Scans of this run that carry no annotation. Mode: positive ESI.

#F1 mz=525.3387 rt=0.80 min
mass/charge I(rel)
341.219 1.000
244.163 0.542
226.151 0.326
254.158 0.208
188.067 0.183
86.096 0.182
195.111 0.179
157.129 0.173
120.078 0.171
130.085 0.154
153.065 0.152
342.219 0.150
227.114 0.146
245.165 0.138
129.106 0.133
199.108 0.131
173.128 0.123
223.156 0.122
130.101 0.117
136.077 0.106
185.131 0.106
215.138 0.101

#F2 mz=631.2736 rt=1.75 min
mass/charge I(rel)
263.106 1.000
264.108 0.377
370.173 0.249
147.079 0.243
199.104 0.225
166.055 0.223
374.139 0.189
209.091 0.152
501.220 0.138
356.135 0.135
244.127 0.128
298.148 0.128
628.327 0.128
272.167 0.120
126.054 0.117
261.122 0.117
278.150 0.117
59.060 0.115
175.086 0.112
283.107 0.112
631.270 0.111
337.181 0.109

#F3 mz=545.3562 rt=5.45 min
mass/charge I(rel)
291.202 1.000
292.213 0.277
459.689 0.149
272.175 0.145
133.075 0.136
136.103 0.134
359.998 0.132
129.101 0.128
192.097 0.128
409.301 0.128
354.187 0.124
456.736 0.124
230.065 0.122
277.001 0.122
276.161 0.120
130.999 0.117
295.108 0.117
371.242 0.117
512.263 0.117
211.166 0.115
278.183 0.115
329.878 0.115

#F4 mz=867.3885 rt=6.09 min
mass/charge I(rel)
453.168 1.000
437.193 0.801
454.167 0.410
438.198 0.281
455.170 0.100
438.248 0.072
439.197 0.056
456.177 0.052
135.001 0.043
92.930 0.038
453.081 0.036
277.087 0.033
333.342 0.032
314.094 0.030

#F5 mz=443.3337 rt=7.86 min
mass/charge I(rel)
443.331 1.000
102.093 0.156
175.040 0.152
340.825 0.138
195.016 0.136
190.912 0.131
126.052 0.125
217.945 0.125
202.108 0.122
249.065 0.116
283.259 0.113
328.191 0.113
435.932 0.113
135.001 0.111
148.990 0.111
244.126 0.111
198.128 0.109
125.092 0.100
232.096 0.098
284.268 0.098
368.349 0.095
341.321 0.091

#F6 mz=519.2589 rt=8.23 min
mass/charge I(rel)
519.261 1.000
363.171 0.189
149.061 0.173
85.065 0.162
150.055 0.158
82.059 0.133
112.124 0.133
207.101 0.133
166.114 0.126
213.074 0.119
265.085 0.119
383.308 0.119
273.190 0.117
126.023 0.115
176.069 0.115
91.052 0.104
274.064 0.104
369.815 0.104
237.046 0.101
160.044 0.099
517.383 0.099
364.170 0.095

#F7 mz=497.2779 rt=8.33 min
mass/charge I(rel)
497.277 1.000
441.214 0.442
364.182 0.314
442.211 0.212
385.149 0.182
151.150 0.154
216.126 0.139
228.121 0.139
375.336 0.137
307.101 0.135
365.180 0.135
204.057 0.132
250.123 0.130
165.062 0.124
378.335 0.124
441.285 0.117
229.152 0.115
238.969 0.115
384.250 0.115
243.108 0.111
397.289 0.111
84.079 0.109

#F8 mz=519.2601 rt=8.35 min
mass/charge I(rel)
519.260 1.000
363.168 0.210
307.107 0.116
423.233 0.091
458.344 0.078
419.237 0.077
111.038 0.074
516.389 0.070
135.003 0.066
308.724 0.066
251.046 0.065
344.228 0.065
303.095 0.064
515.432 0.064
303.039 0.063
151.150 0.061
252.051 0.061
145.006 0.060
123.110 0.057
278.101 0.057
364.171 0.057
503.215 0.057

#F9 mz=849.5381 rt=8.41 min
mass/charge I(rel)
519.264 1.000
353.267 0.286
520.261 0.229
520.333 0.221
162.074 0.210
519.438 0.179
716.392 0.179
549.488 0.170
184.033 0.168
846.596 0.159
116.074 0.151
384.310 0.144
364.257 0.135
515.901 0.133
192.967 0.131
129.101 0.129
807.985 0.129
734.209 0.127
587.486 0.124
521.259 0.120
316.021 0.118
703.610 0.118

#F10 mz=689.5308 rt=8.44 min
mass/charge I(rel)
551.502 1.000
311.258 0.729
325.274 0.723
550.518 0.592
552.528 0.548
285.243 0.445
354.267 0.399
353.268 0.347
177.163 0.329
299.256 0.280
95.084 0.277
547.467 0.277
184.071 0.254
355.269 0.252
549.488 0.252
356.266 0.240
339.286 0.221
364.263 0.221
112.143 0.191
523.492 0.189
316.827 0.182
326.280 0.179

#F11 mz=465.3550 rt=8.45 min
mass/charge I(rel)
465.354 1.000
135.000 0.113
203.019 0.095
311.294 0.094
139.919 0.090
222.079 0.087
259.160 0.087
393.822 0.086
137.072 0.078
227.197 0.078
207.960 0.074
463.234 0.074
109.101 0.073
353.257 0.071
205.990 0.069
95.089 0.066
141.062 0.066
89.058 0.065
84.898 0.063
168.978 0.063
170.078 0.063
195.146 0.062

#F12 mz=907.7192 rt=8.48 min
mass/charge I(rel)
465.354 1.000
466.363 0.402
467.363 0.234
145.083 0.125
309.082 0.122
466.548 0.115
465.441 0.104
400.096 0.098
774.777 0.095
168.800 0.094
176.083 0.092
284.052 0.092
320.244 0.092
327.136 0.092
575.462 0.092
690.144 0.091
252.089 0.089
278.263 0.089
431.180 0.089
664.458 0.089
845.384 0.086
135.004 0.083

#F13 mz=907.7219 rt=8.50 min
mass/charge I(rel)
465.355 1.000
466.356 0.263
461.315 0.111
466.417 0.099
670.467 0.097
291.064 0.094
465.166 0.089
279.960 0.086
518.917 0.085
199.146 0.083
345.180 0.083
142.032 0.082
101.093 0.081
266.054 0.081
702.508 0.079
313.269 0.078
326.274 0.078
285.002 0.077
322.279 0.077
459.702 0.077
411.436 0.075
467.363 0.075

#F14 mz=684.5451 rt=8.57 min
mass/charge I(rel)
353.266 1.000
325.274 0.571
354.270 0.260
79.057 0.195
97.106 0.161
164.005 0.161
120.973 0.159
614.474 0.142
385.269 0.140
135.115 0.138
279.268 0.138
193.119 0.136
137.848 0.134
479.449 0.134
109.101 0.132
496.439 0.132
195.027 0.130
251.241 0.130
252.272 0.130
545.490 0.130
512.962 0.125
229.026 0.123

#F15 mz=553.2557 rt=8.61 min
mass/charge I(rel)
553.256 1.000
419.176 0.263
147.079 0.165
89.058 0.137
221.138 0.127
225.120 0.127
295.111 0.125
150.972 0.112
245.121 0.112
396.727 0.108
309.272 0.106
372.377 0.104
175.029 0.098
240.265 0.096
304.841 0.096
119.087 0.092
202.099 0.092
315.283 0.092
365.074 0.092
477.909 0.092
550.475 0.092
184.887 0.090

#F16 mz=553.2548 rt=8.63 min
mass/charge I(rel)
553.254 1.000
463.341 0.187
95.085 0.154
184.984 0.152
156.098 0.143
309.293 0.137
175.034 0.135
235.064 0.131
228.235 0.121
129.975 0.119
263.124 0.114
140.074 0.112
515.310 0.108
230.162 0.106
405.714 0.106
184.901 0.104
403.203 0.104
340.326 0.102
133.087 0.100
278.237 0.098
297.185 0.094
551.376 0.091

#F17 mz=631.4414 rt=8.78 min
mass/charge I(rel)
631.437 1.000
270.960 0.145
121.104 0.141
163.147 0.137
89.062 0.135
87.058 0.131
337.237 0.131
507.335 0.131
271.225 0.129
347.163 0.129
155.007 0.125
590.748 0.125
404.238 0.123
284.261 0.119
176.064 0.117
391.026 0.113
629.466 0.109
308.340 0.107
109.101 0.105
350.210 0.105
481.510 0.105
175.029 0.101

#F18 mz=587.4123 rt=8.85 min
mass/charge I(rel)
587.408 1.000
283.303 0.125
429.876 0.109
184.890 0.107
215.136 0.104
231.058 0.101
284.281 0.096
412.166 0.090
311.307 0.088
178.943 0.085
246.040 0.084
331.190 0.084
250.116 0.081
572.106 0.079
415.316 0.076
532.320 0.076
585.388 0.073
213.109 0.070
270.270 0.070
285.274 0.068
312.289 0.066
398.169 0.065

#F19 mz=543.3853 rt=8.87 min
mass/charge I(rel)
543.385 1.000
311.292 0.180
256.262 0.136
540.536 0.116
408.855 0.111
240.937 0.109
319.213 0.108
257.256 0.103
285.277 0.100
152.144 0.096
341.191 0.096
480.040 0.090
176.069 0.088
220.004 0.085
235.241 0.083
107.086 0.082
486.267 0.082
268.241 0.077
368.279 0.077
397.463 0.077
124.084 0.074
203.141 0.074

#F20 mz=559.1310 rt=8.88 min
mass/charge I(rel)
559.128 1.000
350.214 0.124
225.056 0.117
557.353 0.110
373.097 0.099
525.303 0.096
146.001 0.095
356.066 0.092
552.781 0.090
300.263 0.088
311.293 0.088
111.049 0.085
226.066 0.084
226.892 0.083
228.040 0.083
493.487 0.080
271.225 0.078
116.140 0.077
133.096 0.077
303.274 0.077
343.652 0.077
283.261 0.076

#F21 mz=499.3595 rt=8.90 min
mass/charge I(rel)
499.360 1.000
104.061 0.107
497.319 0.089
229.743 0.080
391.993 0.076
202.102 0.072
281.259 0.069
199.092 0.063
441.231 0.062
496.823 0.060
284.325 0.058
268.156 0.057
334.239 0.057
454.216 0.056
283.258 0.055
325.739 0.052
368.337 0.052
497.488 0.052
438.317 0.051
495.972 0.049
285.257 0.048
262.087 0.041

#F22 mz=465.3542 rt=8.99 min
mass/charge I(rel)
465.356 1.000
463.340 0.154
222.201 0.137
81.070 0.135
134.024 0.133
75.990 0.129
315.280 0.125
161.057 0.117
146.040 0.115
158.039 0.110
406.203 0.108
182.082 0.106
353.230 0.106
329.803 0.104
447.346 0.104
163.112 0.102
463.372 0.102
368.353 0.100
253.103 0.092
341.313 0.092
126.953 0.090
335.182 0.090

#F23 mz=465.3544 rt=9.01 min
mass/charge I(rel)
465.354 1.000
353.236 0.112
172.122 0.064
86.104 0.058
199.000 0.056
315.135 0.054
354.225 0.054
441.829 0.053
355.251 0.052
368.351 0.050
384.992 0.047
314.733 0.045
445.409 0.045
117.955 0.044
193.882 0.044
301.118 0.044
351.212 0.044
438.938 0.044
274.967 0.043
149.095 0.041
265.260 0.041
293.284 0.041

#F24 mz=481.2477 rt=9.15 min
mass/charge I(rel)
481.249 1.000
256.253 0.116
227.201 0.114
329.755 0.114
204.918 0.109
153.050 0.107
221.082 0.107
261.824 0.103
421.224 0.099
422.159 0.098
276.089 0.096
339.802 0.096
255.242 0.092
285.167 0.092
348.134 0.090
199.146 0.078
235.046 0.078
215.183 0.076
425.186 0.076
460.850 0.074
303.181 0.070
461.332 0.070

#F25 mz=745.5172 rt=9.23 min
mass/charge I(rel)
325.270 1.000
603.531 0.364
326.277 0.290
604.535 0.239
207.996 0.224
339.286 0.224
340.295 0.204
195.003 0.181
137.135 0.165
575.500 0.165
95.085 0.158
338.271 0.154
561.487 0.153
606.553 0.153
184.071 0.140
385.229 0.132
265.246 0.126
327.281 0.110
279.269 0.107
121.107 0.101
549.493 0.101
562.496 0.101

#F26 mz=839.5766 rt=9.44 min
mass/charge I(rel)
536.504 1.000
538.506 0.349
162.074 0.197
537.508 0.180
268.059 0.158
580.577 0.143
679.515 0.139
107.090 0.137
263.031 0.137
677.525 0.137
111.114 0.135
143.986 0.133
794.381 0.131
142.933 0.126
301.118 0.124
387.171 0.124
561.401 0.124
304.071 0.122
495.162 0.122
748.350 0.122
135.115 0.120
819.510 0.118

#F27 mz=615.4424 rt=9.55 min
mass/charge I(rel)
615.443 1.000
101.071 0.109
331.171 0.101
177.110 0.082
168.113 0.080
102.123 0.077
87.043 0.075
573.371 0.075
184.884 0.072
255.235 0.072
117.093 0.068
261.122 0.064
430.061 0.063
613.354 0.063
523.259 0.061
290.231 0.060
420.224 0.060
459.267 0.060
285.002 0.059
301.207 0.059
312.299 0.059
469.213 0.059

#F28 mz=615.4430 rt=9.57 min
mass/charge I(rel)
615.444 1.000
403.202 0.067
459.263 0.054
131.087 0.039
121.104 0.038
397.214 0.037
577.358 0.036
577.539 0.034
184.892 0.034
612.427 0.034
133.084 0.033
177.107 0.032
315.290 0.032
316.162 0.032
311.300 0.032
102.061 0.031
595.390 0.031
149.014 0.029
312.342 0.029
89.964 0.028
271.230 0.028
612.602 0.027

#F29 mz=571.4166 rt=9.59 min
mass/charge I(rel)
571.417 1.000
311.295 0.104
133.086 0.070
312.293 0.067
299.261 0.064
197.078 0.061
334.970 0.060
461.857 0.058
109.103 0.057
278.173 0.057
284.291 0.057
256.259 0.056
285.267 0.055
138.961 0.054
177.110 0.054
261.167 0.052
313.274 0.052
567.219 0.052
215.145 0.051
428.858 0.051
568.583 0.051
569.368 0.051

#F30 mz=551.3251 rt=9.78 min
mass/charge I(rel)
551.324 1.000
166.083 0.162
133.069 0.142
461.396 0.137
288.267 0.133
231.200 0.129
149.133 0.127
453.428 0.127
165.159 0.125
171.119 0.117
98.070 0.112
182.087 0.112
299.069 0.106
371.809 0.106
415.219 0.106
137.132 0.102
539.380 0.102
165.065 0.100
538.914 0.100
549.287 0.100
423.474 0.094
497.230 0.094

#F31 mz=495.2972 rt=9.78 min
mass/charge I(rel)
495.302 1.000
381.341 0.141
176.119 0.099
493.549 0.099
182.148 0.097
238.220 0.095
318.783 0.090
493.222 0.088
243.077 0.078
424.801 0.078
430.523 0.077
414.320 0.073
446.219 0.073
297.160 0.071
417.251 0.071
231.890 0.066
280.157 0.066
248.867 0.065
189.051 0.063
92.058 0.061
399.948 0.060
413.263 0.056

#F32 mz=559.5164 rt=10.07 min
mass/charge I(rel)
557.437 1.000
559.518 0.555
363.171 0.137
205.172 0.128
458.285 0.125
457.294 0.098
282.983 0.096
414.260 0.094
514.359 0.094
498.771 0.091
507.856 0.091
524.098 0.091
556.416 0.091
273.170 0.087
431.354 0.087
210.064 0.085
419.232 0.085
182.124 0.082
296.819 0.082
516.345 0.082
438.822 0.080
515.310 0.080

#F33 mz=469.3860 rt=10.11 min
mass/charge I(rel)
469.381 1.000
311.093 0.173
331.074 0.155
373.076 0.146
336.293 0.142
238.791 0.140
107.086 0.138
327.208 0.138
467.287 0.128
214.210 0.124
294.828 0.118
136.124 0.109
160.032 0.107
176.069 0.105
311.314 0.105
423.360 0.101
186.885 0.099
271.163 0.099
175.993 0.097
157.986 0.093
466.529 0.093
467.356 0.093

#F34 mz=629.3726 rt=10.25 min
mass/charge I(rel)
629.372 1.000
563.466 0.123
183.102 0.108
282.233 0.104
133.086 0.095
149.041 0.090
184.884 0.086
626.401 0.080
98.070 0.079
279.275 0.079
312.261 0.079
282.290 0.077
627.383 0.074
190.909 0.072
263.108 0.072
434.679 0.072
448.131 0.070
476.007 0.070
564.467 0.070
174.049 0.069
427.275 0.069
437.356 0.067

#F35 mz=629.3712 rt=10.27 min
mass/charge I(rel)
629.373 1.000
563.470 0.241
627.421 0.221
223.066 0.164
216.919 0.142
89.058 0.130
546.467 0.125
284.261 0.119
87.041 0.117
168.895 0.107
626.297 0.107
331.266 0.103
501.335 0.101
190.967 0.099
203.144 0.097
417.178 0.097
582.553 0.097
148.036 0.095
193.080 0.095
621.734 0.095
176.061 0.093
360.920 0.091

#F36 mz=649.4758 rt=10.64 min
mass/charge I(rel)
649.479 1.000
647.442 0.349
435.287 0.294
507.437 0.286
330.074 0.198
139.152 0.191
544.434 0.183
367.282 0.181
575.356 0.181
293.224 0.176
293.278 0.173
299.255 0.173
213.177 0.168
422.131 0.166
365.251 0.151
479.254 0.146
413.792 0.143
129.151 0.138
132.105 0.138
279.277 0.138
484.040 0.138
497.290 0.138

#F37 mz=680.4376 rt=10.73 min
mass/charge I(rel)
536.503 1.000
678.415 0.366
538.514 0.365
495.437 0.337
537.504 0.303
677.411 0.255
164.005 0.239
647.418 0.183
167.976 0.165
244.977 0.147
536.580 0.139
185.983 0.135
110.108 0.133
368.924 0.131
551.319 0.131
403.207 0.130
537.566 0.130
157.105 0.127
271.221 0.127
680.441 0.127
162.047 0.125
244.126 0.124

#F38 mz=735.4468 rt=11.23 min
mass/charge I(rel)
735.452 1.000
497.279 0.250
733.584 0.156
693.041 0.141
733.492 0.140
120.971 0.128
110.104 0.122
708.592 0.115
617.523 0.107
377.261 0.104
503.225 0.104
669.907 0.104
355.929 0.102
466.226 0.102
264.125 0.101
536.494 0.101
725.455 0.101
362.917 0.099
180.957 0.097
107.964 0.096
515.283 0.096
410.900 0.094

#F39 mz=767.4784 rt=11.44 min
mass/charge I(rel)
699.489 1.000
669.489 0.200
700.497 0.200
197.129 0.171
670.463 0.167
721.451 0.153
369.900 0.139
670.510 0.139
701.494 0.136
198.961 0.130
239.081 0.130
286.216 0.130
699.625 0.130
206.070 0.120
226.953 0.118
607.507 0.118
457.788 0.116
706.499 0.116
237.228 0.114
549.498 0.112
763.509 0.112
566.937 0.110

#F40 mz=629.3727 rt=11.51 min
mass/charge I(rel)
629.375 1.000
409.262 0.098
440.206 0.093
194.015 0.086
162.053 0.084
226.950 0.082
174.047 0.077
87.053 0.076
555.469 0.076
150.928 0.075
229.041 0.075
166.081 0.073
553.325 0.073
120.986 0.072
407.017 0.072
449.164 0.072
283.227 0.071
626.910 0.069
244.052 0.067
297.281 0.067
409.765 0.067
250.900 0.066

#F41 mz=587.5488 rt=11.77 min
mass/charge I(rel)
587.546 1.000
474.314 0.679
530.373 0.289
475.312 0.261
418.246 0.150
474.421 0.108
363.184 0.099
162.051 0.094
396.030 0.093
227.962 0.086
331.158 0.082
242.281 0.081
506.950 0.079
383.207 0.076
475.561 0.076
322.961 0.075
299.069 0.073
141.088 0.071
367.845 0.071
475.396 0.071
403.946 0.067
180.046 0.066

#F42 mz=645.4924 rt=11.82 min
mass/charge I(rel)
608.420 1.000
609.426 0.116
134.999 0.078
590.512 0.067
642.136 0.067
243.289 0.065
133.079 0.063
149.002 0.062
176.065 0.060
336.259 0.060
88.938 0.059
622.427 0.057
423.744 0.057
620.018 0.057
191.038 0.056
608.535 0.055
559.532 0.054
157.120 0.052
185.888 0.051
242.278 0.051
251.003 0.051
394.231 0.051

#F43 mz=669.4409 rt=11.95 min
mass/charge I(rel)
669.444 1.000
603.561 0.159
226.949 0.156
120.965 0.152
283.271 0.152
543.443 0.150
83.084 0.146
189.017 0.142
244.177 0.142
492.902 0.135
158.962 0.131
304.988 0.131
370.233 0.131
282.301 0.129
294.276 0.123
342.777 0.123
474.327 0.118
388.359 0.116
482.423 0.116
260.007 0.114
284.262 0.114
298.026 0.112

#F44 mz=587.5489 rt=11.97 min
mass/charge I(rel)
587.548 1.000
474.311 0.259
531.381 0.168
475.316 0.154
135.005 0.149
226.957 0.145
418.085 0.123
306.126 0.104
384.057 0.098
296.997 0.096
284.041 0.094
61.014 0.091
585.526 0.091
173.078 0.090
159.967 0.088
584.870 0.087
90.974 0.085
430.397 0.085
451.012 0.085
474.397 0.085
585.410 0.085
176.058 0.082

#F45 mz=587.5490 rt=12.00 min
mass/charge I(rel)
587.550 1.000
474.316 0.312
585.537 0.274
135.004 0.182
90.982 0.169
530.370 0.159
418.251 0.148
162.053 0.146
175.036 0.140
246.927 0.136
286.175 0.130
232.087 0.124
350.955 0.122
585.072 0.122
269.001 0.120
150.977 0.118
354.978 0.118
245.174 0.117
239.142 0.115
294.962 0.115
246.861 0.113
173.091 0.111

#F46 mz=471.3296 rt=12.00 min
mass/charge I(rel)
471.330 1.000
469.381 0.297
135.004 0.263
176.067 0.245
175.037 0.221
157.106 0.160
432.924 0.153
287.173 0.142
381.117 0.135
90.974 0.133
195.010 0.133
415.187 0.122
288.183 0.119
99.858 0.117
387.227 0.117
181.037 0.115
178.056 0.108
119.135 0.101
428.304 0.101
162.998 0.099
371.247 0.095
246.877 0.086

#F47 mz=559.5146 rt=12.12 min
mass/charge I(rel)
559.517 1.000
513.429 0.220
515.320 0.201
200.953 0.153
99.907 0.149
107.966 0.149
226.950 0.145
352.893 0.145
357.145 0.143
162.042 0.138
210.069 0.138
557.444 0.136
90.978 0.134
398.066 0.127
477.174 0.127
331.171 0.125
184.900 0.121
282.972 0.121
311.257 0.121
557.354 0.121
176.037 0.119
503.665 0.114

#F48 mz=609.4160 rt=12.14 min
mass/charge I(rel)
609.414 1.000
135.001 0.077
463.013 0.068
606.885 0.068
280.260 0.066
417.241 0.064
123.077 0.062
606.391 0.060
327.306 0.059
104.075 0.058
269.134 0.056
406.861 0.054
607.380 0.054
582.703 0.052
244.848 0.052
132.981 0.051
172.033 0.051
331.216 0.051
371.193 0.051
270.991 0.050
318.281 0.050
90.063 0.049

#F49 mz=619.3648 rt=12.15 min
mass/charge I(rel)
619.363 1.000
135.005 0.243
200.946 0.239
573.353 0.237
617.405 0.227
256.152 0.154
216.033 0.146
176.062 0.141
616.593 0.137
204.094 0.133
358.285 0.127
344.989 0.125
210.056 0.123
158.964 0.119
346.034 0.119
131.035 0.114
321.249 0.112
398.238 0.112
577.436 0.104
312.856 0.102
288.008 0.100
571.556 0.100

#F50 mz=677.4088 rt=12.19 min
mass/charge I(rel)
677.410 1.000
162.051 0.274
270.981 0.217
631.406 0.195
612.459 0.193
620.399 0.185
675.534 0.168
216.930 0.163
496.263 0.163
176.068 0.156
252.270 0.156
452.344 0.148
536.598 0.146
675.491 0.146
299.256 0.143
135.004 0.138
302.982 0.138
637.414 0.136
343.025 0.133
542.610 0.131
139.042 0.128
143.017 0.126

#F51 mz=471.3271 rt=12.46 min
mass/charge I(rel)
471.329 1.000
135.004 0.187
134.020 0.154
343.122 0.154
121.002 0.150
266.979 0.145
148.029 0.132
351.283 0.132
283.257 0.128
287.090 0.128
287.036 0.126
303.981 0.124
200.951 0.119
135.999 0.117
311.283 0.117
307.119 0.111
155.096 0.108
176.069 0.102
430.322 0.102
184.898 0.098
340.322 0.098
140.979 0.095

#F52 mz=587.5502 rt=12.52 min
mass/charge I(rel)
587.548 1.000
135.004 0.273
565.376 0.241
184.890 0.173
200.975 0.162
176.068 0.144
585.401 0.144
158.964 0.142
328.105 0.140
584.533 0.138
238.946 0.133
162.049 0.131
312.038 0.129
80.947 0.125
507.484 0.123
584.363 0.120
213.055 0.118
132.988 0.116
263.161 0.116
182.896 0.114
280.990 0.114
270.984 0.112

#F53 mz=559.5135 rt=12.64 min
mass/charge I(rel)
559.515 1.000
162.049 0.340
516.323 0.159
515.315 0.136
134.999 0.131
547.302 0.131
150.974 0.129
162.998 0.127
371.165 0.127
118.972 0.123
557.433 0.119
354.976 0.116
556.146 0.114
95.042 0.112
222.049 0.108
352.411 0.106
211.038 0.104
188.969 0.103
310.822 0.101
226.948 0.097
281.298 0.097
333.225 0.097

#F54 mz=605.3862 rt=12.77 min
mass/charge I(rel)
537.396 1.000
538.394 0.580
603.409 0.506
605.389 0.406
539.391 0.273
537.450 0.247
143.014 0.243
519.679 0.210
325.384 0.200
538.177 0.193
603.314 0.190
329.240 0.180
479.928 0.173
200.957 0.167
355.059 0.163
542.178 0.160
279.117 0.150
322.279 0.150
537.651 0.150
538.841 0.150
383.146 0.143
566.340 0.143

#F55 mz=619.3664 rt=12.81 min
mass/charge I(rel)
619.366 1.000
577.341 0.154
573.354 0.143
339.264 0.129
203.127 0.123
616.561 0.119
409.134 0.112
345.262 0.110
452.262 0.106
581.513 0.104
565.433 0.102
104.906 0.100
617.449 0.100
346.249 0.098
517.308 0.096
451.265 0.094
616.457 0.094
247.030 0.091
531.378 0.089
573.411 0.083
593.846 0.081
212.046 0.079

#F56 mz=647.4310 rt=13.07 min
mass/charge I(rel)
647.429 1.000
612.893 0.174
175.129 0.172
559.340 0.172
132.103 0.165
302.068 0.165
135.005 0.130
216.919 0.128
348.947 0.128
645.471 0.128
107.966 0.111
383.106 0.111
644.437 0.111
480.245 0.107
389.181 0.104
342.052 0.102
644.517 0.102
381.287 0.100
518.411 0.097
271.228 0.093
481.257 0.093
537.411 0.093

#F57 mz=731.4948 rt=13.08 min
mass/charge I(rel)
686.438 1.000
687.442 0.774
688.442 0.246
685.435 0.102
687.557 0.046
689.452 0.044
705.443 0.035
704.453 0.034
728.484 0.033
727.979 0.032

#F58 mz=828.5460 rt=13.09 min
mass/charge I(rel)
166.097 1.000
165.112 0.620
167.102 0.347
686.433 0.233
537.396 0.200
144.055 0.145
165.001 0.145
663.447 0.145
226.898 0.143
189.115 0.141
115.093 0.137
479.018 0.137
163.099 0.128
164.104 0.122
168.144 0.122
607.428 0.120
124.102 0.116
372.988 0.116
381.222 0.116
556.177 0.116
121.083 0.113
134.997 0.111

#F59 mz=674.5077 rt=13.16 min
mass/charge I(rel)
536.502 1.000
325.274 0.464
537.501 0.313
326.275 0.175
350.244 0.172
312.261 0.142
538.526 0.136
270.970 0.133
148.997 0.124
672.463 0.120
200.952 0.119
267.231 0.107
607.381 0.104
150.067 0.103
300.257 0.102
538.401 0.102
123.057 0.097
95.086 0.096
87.041 0.094
111.118 0.094
121.097 0.093
176.066 0.093

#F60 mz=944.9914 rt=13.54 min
mass/charge I(rel)
945.000 1.000
730.598 0.857
791.091 0.648
730.781 0.638
779.259 0.638
204.094 0.619
190.986 0.600
848.363 0.581
153.033 0.562
820.717 0.562
799.640 0.533
810.340 0.514
471.123 0.495
795.822 0.486
837.880 0.486
754.798 0.448
900.726 0.400
915.727 0.400
763.145 0.390
629.760 0.381
840.460 0.381
850.738 0.371

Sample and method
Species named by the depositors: Homo sapiens
Instrument: maXis
Preparation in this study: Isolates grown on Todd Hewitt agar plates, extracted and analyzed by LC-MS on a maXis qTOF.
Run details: material: clinical isolate from cystic fibrosis patient; medium: Todd Hewitt agar
Title: CF Strains Todd Hewitt Agar
